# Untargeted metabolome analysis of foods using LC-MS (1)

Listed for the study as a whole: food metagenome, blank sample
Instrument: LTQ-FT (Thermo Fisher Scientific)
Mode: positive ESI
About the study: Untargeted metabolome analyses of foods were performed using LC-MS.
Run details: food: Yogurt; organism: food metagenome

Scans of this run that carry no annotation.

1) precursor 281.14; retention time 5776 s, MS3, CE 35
263.031 999
253.399 85
245.362 35
239.240 359
237.292 160
223.642 191
221.172 86
219.004 48
207.376 50
197.122 129
193.288 91
181.206 63
179.172 71
169.160 102
157.075 111
149.359 94
143.245 35
137.142 94
135.188 53
133.037 88
111.147 72

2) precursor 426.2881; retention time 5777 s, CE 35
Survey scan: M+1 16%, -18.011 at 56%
409.299 31
408.157 999
398.371 142
396.161 128
394.755 101
390.902 148
384.914 183
379.999 172
366.242 116
325.301 305
296.014 56
280.952 273
263.321 332
254.095 32
252.309 95
244.023 46
182.776 35
150.817 100
147.050 59

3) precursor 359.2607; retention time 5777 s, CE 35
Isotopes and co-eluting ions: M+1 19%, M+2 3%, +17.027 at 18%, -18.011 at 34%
341.298 999
315.349 54
247.274 61

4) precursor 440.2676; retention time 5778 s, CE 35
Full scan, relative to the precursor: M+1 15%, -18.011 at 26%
422.242 999
421.429 320
412.317 146
409.302 262
404.894 110
404.179 142
391.234 94
388.312 80
384.250 111
371.231 80
363.193 50
353.175 124
346.152 163
343.755 71
340.356 206
339.352 112
323.214 93
283.890 74
281.758 65
280.720 100
267.099 53
245.246 152
228.947 60
223.278 110
205.178 183
170.983 106
157.070 150
143.189 176

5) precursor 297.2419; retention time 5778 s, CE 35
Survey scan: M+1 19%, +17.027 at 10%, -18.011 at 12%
281.297 999
256.883 44
241.114 36
169.145 50

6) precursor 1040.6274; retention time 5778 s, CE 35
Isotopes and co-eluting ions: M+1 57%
1024.797 78
1024.186 999
1023.056 112
1006.070 88
1004.665 73
920.697 496
919.961 304
812.479 61
788.687 41
770.631 57
749.575 36
711.926 75
697.466 76
657.307 33
653.133 197
612.401 161
568.292 43
527.840 60
522.301 63
483.502 76
464.131 37
397.364 136
330.184 39

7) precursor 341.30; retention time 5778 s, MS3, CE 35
323.440 289
305.408 48
285.195 54
273.160 59
271.977 81
271.208 72
259.624 58
251.388 999
247.308 446
233.145 972
219.243 90
214.958 54
205.423 88
200.885 72
199.110 49
187.080 317
184.990 86
177.240 130
172.996 420
165.033 153
159.171 70
150.887 86
149.125 310
144.950 118
134.985 599
132.698 290
121.041 222
118.925 200

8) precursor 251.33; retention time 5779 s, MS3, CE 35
233.492 131
151.076 196
149.008 491
120.957 999
96.957 210
94.866 178

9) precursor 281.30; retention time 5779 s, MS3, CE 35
265.130 196
263.055 999
253.261 267
245.132 169
235.403 201
210.758 315
207.220 85
199.058 390
197.015 47
167.023 98
149.005 234
127.020 120

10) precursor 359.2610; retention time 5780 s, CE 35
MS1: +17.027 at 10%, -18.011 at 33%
341.347 999
323.335 38
265.230 123
251.164 329
247.291 78

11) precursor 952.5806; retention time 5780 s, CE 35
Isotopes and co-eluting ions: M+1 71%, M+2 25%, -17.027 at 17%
936.457 106
935.380 999
891.207 42
831.335 552
803.212 30
787.333 82
784.859 107
741.062 86
727.104 124
683.004 65
611.324 57
523.295 52
521.254 96
505.322 69
477.224 320
462.205 74
461.272 53
416.484 53
373.297 94
359.323 50
354.991 70
328.705 35

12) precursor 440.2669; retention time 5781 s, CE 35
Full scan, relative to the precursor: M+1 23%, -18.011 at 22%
423.181 148
421.986 999
409.432 93
404.987 180
403.961 87
399.373 34
396.108 65
391.108 54
387.178 60
384.004 46
380.375 38
357.142 82
355.113 193
353.344 65
343.192 58
333.128 42
331.070 39
295.022 90
267.095 59
244.102 41
243.128 54
235.189 49
187.093 148
174.885 45
157.085 96
143.071 30

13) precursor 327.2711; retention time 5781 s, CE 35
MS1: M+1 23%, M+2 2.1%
311.220 115
310.242 999
297.139 97
250.240 41
222.227 36
214.169 47
198.908 43

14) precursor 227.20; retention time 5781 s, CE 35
209.191 999
191.170 284
171.007 35
157.012 53
142.965 37

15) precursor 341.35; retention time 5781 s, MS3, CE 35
323.206 727
299.267 66
285.404 172
257.212 65
251.203 789
247.257 198
233.272 999
229.043 70
215.227 61
205.199 53
201.236 86
189.095 38
187.057 72
175.040 55
172.948 196
171.022 91
159.068 384
149.021 43
135.107 148
133.026 172
131.105 31
123.174 50
121.051 122
119.119 43
108.811 74

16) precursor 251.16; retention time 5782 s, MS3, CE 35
233.175 999
165.197 150
150.900 171
149.138 206
137.758 104
135.368 239
120.758 228
112.780 228
110.826 205
109.242 536
107.085 296
96.956 500
94.918 273
93.224 151
80.962 341
76.764 149

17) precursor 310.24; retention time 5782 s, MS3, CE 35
292.370 764
282.220 999
281.151 79
268.308 235
254.232 258
242.354 102
228.255 238
225.265 50
219.859 56
214.166 113
212.166 207
211.207 90
208.169 48
198.116 100
185.254 43
184.637 87
183.099 141
172.019 54
170.049 86
168.873 177
156.055 123
155.156 105
142.206 174
141.282 210
129.985 191
128.925 83
114.963 61
96.096 106

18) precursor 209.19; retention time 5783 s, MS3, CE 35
191.189 999
149.109 65
134.995 82
120.919 40
110.965 39
109.079 39
95.006 39

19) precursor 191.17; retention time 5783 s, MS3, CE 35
186.413 36
163.052 86
148.965 767
135.153 999
123.142 78
121.035 282
109.122 167
106.760 56
94.946 242
92.958 39

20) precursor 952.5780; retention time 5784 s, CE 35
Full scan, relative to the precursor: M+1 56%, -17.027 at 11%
935.382 999
891.453 61
831.296 496
829.186 34
785.421 38
727.275 33
715.219 39
671.572 31
653.143 34
611.042 33
595.275 31
549.069 37
521.269 49
477.139 41
462.995 30
329.197 107
327.342 30

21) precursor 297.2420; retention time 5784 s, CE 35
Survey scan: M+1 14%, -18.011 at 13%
279.224 999
239.174 62
197.031 65
139.120 59

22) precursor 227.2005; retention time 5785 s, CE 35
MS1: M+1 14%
209.126 999
191.239 246
171.090 58
157.053 58
143.044 40

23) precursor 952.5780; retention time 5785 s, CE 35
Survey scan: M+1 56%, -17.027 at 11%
937.119 146
936.345 999
935.349 454
891.679 30
832.385 376
831.470 302
787.573 59
728.398 50
699.722 41
652.855 33
611.027 62
529.084 39
522.059 40
520.815 67
478.326 154
477.392 160
464.444 35
441.387 44
417.060 53
330.343 64
329.208 150
311.301 32

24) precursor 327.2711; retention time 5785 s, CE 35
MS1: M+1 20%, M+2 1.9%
311.068 32
310.227 999
297.139 73
282.192 42
214.273 49

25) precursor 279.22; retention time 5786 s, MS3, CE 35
261.190 411
243.301 68
237.286 461
232.735 39
221.181 999
203.059 243
190.903 44
183.052 178
167.207 31
145.110 38
141.140 31
137.067 61
109.142 65
98.956 42
96.949 46
94.970 38
83.006 41

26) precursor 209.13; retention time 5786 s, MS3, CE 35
191.194 999
149.083 61
135.020 42
121.138 50
110.996 33
109.064 42
95.090 50

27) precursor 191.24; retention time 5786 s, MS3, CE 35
163.062 190
149.183 407
135.074 999
123.000 44
121.048 230
109.104 211
107.181 124
95.051 243
80.993 62
78.926 35

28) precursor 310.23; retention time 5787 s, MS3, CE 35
292.338 999
282.163 733
268.052 382
264.249 42
254.312 107
241.950 103
240.188 85
228.298 151
226.012 48
220.260 39
213.311 169
200.219 33
185.351 71
183.843 32
182.226 32
172.110 34
170.842 37
170.205 105
157.905 34
156.058 189
155.036 135
144.082 74
141.788 130
141.084 161
129.799 84
129.011 296
127.880 178
98.170 33

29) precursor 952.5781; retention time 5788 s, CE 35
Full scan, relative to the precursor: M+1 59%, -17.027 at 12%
935.439 999
831.278 618
743.349 41
741.224 41
727.301 62
697.256 86
567.460 42
507.290 34
477.091 143
373.148 30
353.025 52
329.274 150

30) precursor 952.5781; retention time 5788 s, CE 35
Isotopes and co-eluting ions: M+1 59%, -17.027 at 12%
936.410 999
935.507 350
892.341 55
832.396 385
831.296 195
813.674 36
802.976 35
672.160 41
567.399 35
550.103 32
523.448 37
477.246 38
375.194 73
330.368 70
329.125 60

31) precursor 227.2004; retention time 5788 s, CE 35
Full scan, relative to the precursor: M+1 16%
209.110 999
191.154 227
171.045 31
156.953 43
143.116 57

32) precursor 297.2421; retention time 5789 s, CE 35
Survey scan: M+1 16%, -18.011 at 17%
279.159 999
239.271 89
197.046 72
139.036 52

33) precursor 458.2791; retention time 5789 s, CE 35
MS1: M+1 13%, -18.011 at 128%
441.291 999
440.241 190
439.390 127
435.091 31
409.130 92
398.478 32
391.104 97
375.804 50
371.142 52
315.207 47
265.094 32
237.223 39
207.959 33
168.899 38

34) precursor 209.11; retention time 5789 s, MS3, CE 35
191.177 999
148.992 57
135.133 107

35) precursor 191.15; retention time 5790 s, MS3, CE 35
163.206 183
149.093 509
135.048 999
123.037 135
121.025 430
110.928 43
109.022 599
107.130 312
106.485 47
94.993 265
92.978 98

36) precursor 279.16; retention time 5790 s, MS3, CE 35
261.286 203
251.200 40
243.121 145
237.358 208
236.167 139
235.184 33
233.400 43
221.209 999
203.182 298
194.961 46
182.926 178
172.946 43
159.047 31
122.946 37
113.071 46
109.230 33
107.132 113
97.199 40

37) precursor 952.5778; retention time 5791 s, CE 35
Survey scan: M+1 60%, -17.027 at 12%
936.393 999
935.388 690
848.629 55
832.391 571
831.475 333
804.539 30
727.573 54
672.345 32
653.896 42
611.417 99
567.185 32
522.097 95
508.353 39
477.361 166
445.034 93
434.287 48
372.819 76
352.989 90
329.984 80
329.141 113
327.062 87
313.048 52
310.756 35

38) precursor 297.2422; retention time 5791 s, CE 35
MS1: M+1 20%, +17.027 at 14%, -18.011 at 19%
279.129 999
255.286 36
239.136 112
197.018 87
138.929 57

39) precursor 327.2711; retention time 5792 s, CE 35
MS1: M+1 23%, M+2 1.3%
310.215 999
297.131 89
282.296 32
250.263 38
214.235 71

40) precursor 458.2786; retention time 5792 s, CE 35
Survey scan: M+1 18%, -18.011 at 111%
441.365 999
440.733 205
439.720 225
423.047 53
417.250 98
415.700 31
409.134 54
397.194 36
387.087 84
369.366 111
355.153 32
315.051 55
206.057 34

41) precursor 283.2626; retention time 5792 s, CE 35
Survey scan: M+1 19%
273.850 31
265.269 999
247.221 630
242.016 54
239.116 78
237.238 44
224.936 154
212.997 30
183.149 38
177.168 74
169.052 47
165.187 50
163.122 78
153.039 31
151.125 129
149.014 44
137.068 67
135.094 106
121.028 95
114.998 59
109.032 50
107.030 34
101.068 76
96.986 43
94.989 101

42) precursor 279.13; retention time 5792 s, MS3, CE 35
261.187 348
251.069 100
243.437 145
237.286 279
233.202 122
221.233 999
203.179 152
183.015 254
175.268 73
169.140 93
165.159 56
163.014 37
161.071 39
147.137 63
137.061 62
133.109 65
120.767 95
97.184 35
95.065 122

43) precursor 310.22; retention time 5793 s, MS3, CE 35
292.364 999
282.835 79
282.178 507
281.207 164
268.108 117
254.303 90
252.525 38
242.371 60
241.747 68
240.453 90
232.131 59
214.978 65
214.067 138
200.051 52
197.977 35
188.188 54
184.021 41
183.148 63
155.967 151
155.031 148
152.162 45
148.090 56
142.118 155
141.141 46
115.823 85
114.929 38
101.032 82

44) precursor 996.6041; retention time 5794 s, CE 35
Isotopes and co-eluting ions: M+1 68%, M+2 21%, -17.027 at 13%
979.363 999
950.112 31
875.407 391
873.040 39
831.424 69
771.319 50
637.209 38
593.219 32
567.573 45
523.353 38
485.457 75
477.227 138
373.317 60
353.146 53
329.050 123

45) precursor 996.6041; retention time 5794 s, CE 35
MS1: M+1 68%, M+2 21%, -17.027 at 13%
980.468 968
979.314 999
973.696 83
891.495 52
876.368 415
875.399 294
873.163 56
833.292 71
831.052 45
772.105 93
770.974 84
716.187 106
715.004 75
671.813 48
573.194 57
551.322 48
521.540 73
485.167 148
478.214 144
477.249 384
463.211 67
397.684 49
357.409 50
353.354 52
337.086 68
330.304 90
329.346 321
312.906 56

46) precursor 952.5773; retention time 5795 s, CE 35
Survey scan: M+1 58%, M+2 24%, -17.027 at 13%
937.392 999
936.362 770
893.598 49
892.304 56
833.427 337
832.307 382
830.412 48
788.305 96
728.138 40
717.079 44
667.359 38
654.971 40
619.936 49
612.306 60
525.307 59
522.007 172
519.163 47
478.205 97
477.277 109
420.337 67
417.956 48
402.394 54
397.074 37
375.179 51
371.360 74
354.368 47
330.272 51
312.193 84

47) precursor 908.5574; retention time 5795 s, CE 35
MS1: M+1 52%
891.458 999
890.347 95
872.399 37
787.301 337
743.502 87
566.984 63
484.997 33
477.449 31
415.454 42
329.296 127
327.348 34
267.139 30

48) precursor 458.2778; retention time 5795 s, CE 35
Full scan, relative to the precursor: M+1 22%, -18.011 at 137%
441.270 999
440.263 262
439.316 66
422.433 33
416.869 52
315.142 62

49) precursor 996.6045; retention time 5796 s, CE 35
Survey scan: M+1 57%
979.596 999
978.657 582
935.167 84
902.554 105
875.422 244
855.959 42
847.443 80
769.105 74
741.669 53
696.219 88
652.668 195
593.330 43
567.741 96
529.419 59
520.925 262
505.275 195
477.334 160
441.426 304
404.143 42
353.386 310
329.285 119
327.328 136
295.086 140

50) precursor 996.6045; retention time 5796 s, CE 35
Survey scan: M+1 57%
980.415 670
979.360 999
952.216 60
935.690 43
876.339 409
875.419 566
847.327 37
831.207 67
774.645 57
772.520 66
770.242 66
743.624 36
700.651 68
699.511 32
684.533 32
671.531 40
611.372 59
592.913 33
568.542 39
567.569 31
529.298 40
461.007 51
373.209 36
330.240 37
329.257 106
311.192 66

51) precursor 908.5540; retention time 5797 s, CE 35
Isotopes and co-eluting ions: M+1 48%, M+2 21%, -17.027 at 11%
891.367 999
803.378 45
787.336 574
784.684 33
697.661 34
683.533 80
611.379 59
567.409 82
520.997 32
503.570 36
477.476 121
329.384 125
311.245 44
309.299 35
